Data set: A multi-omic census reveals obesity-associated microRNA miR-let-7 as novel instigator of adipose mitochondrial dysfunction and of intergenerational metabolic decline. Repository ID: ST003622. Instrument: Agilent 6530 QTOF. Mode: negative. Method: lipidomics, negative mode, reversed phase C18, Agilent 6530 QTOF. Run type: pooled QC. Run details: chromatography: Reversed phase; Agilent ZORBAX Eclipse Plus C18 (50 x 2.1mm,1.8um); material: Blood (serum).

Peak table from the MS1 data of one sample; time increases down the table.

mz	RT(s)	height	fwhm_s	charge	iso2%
740.492	168	1.1e3	5	-	-
541.218	168	1.1e3	4	-	-
769.464	168	2.7e3	4	1	30
386.326	168	2.3e3	6	-	-
412.215	168	2.1e3	7	-	-
735.463	168	1.4e3	4	-	-
875.466	168	1.2e3	5	1	-
692.419	168	1.2e3	5	1	-
579.220	168	1.1e3	4	-	-
931.675	168	1.1e3	3	1	-
689.444	169	1.9e3	2	-	-
401.222	169	1.3e3	8	-	-
521.240	169	1.2e3	3	-	-
461.222	169	1.7e3	8	-	-
692.413	169	1.4e3	7	-	-
713.438	169	1.3e3	3	1	-
388.216	170	2.4e3	6	-	-
495.368	170	2.4e3	8	1	-
631.248	170	1.5e3	7	-	-
469.263	170	1.3e3	7	-	-
543.228	170	1.1e3	7	-	-
729.456	170	1.1e3	9	1	-
339.208	170	1.2e3	3	-	-
625.228	170	1.2e3	6	-	-
277.194	171	1.8e3	9	-	-
234.979	171	1.1e3	15	-	-
224.029	172	2.3e3	26	-	-
397.230	172	1.8e3	8	-	-
151.001	172	1.6e3	10	-	-
423.152	172	1.5e3	9	-	-
319.234	172	1.3e3	20	-	-
421.159	172	3.0e3	10	-	-
479.375	172	2.9e3	6	1	-
306.028	172	2.2e3	5	-	-
493.338	173	1.9e3	5	1	-
401.138	173	1.4e3	13	-	-
621.001	173	1.1e3	11	-	-
224.031	173	1.8e3	3	-	-
158.942	173	1.1e3	8	-	-
490.284	174	2.0e3	21	-	-
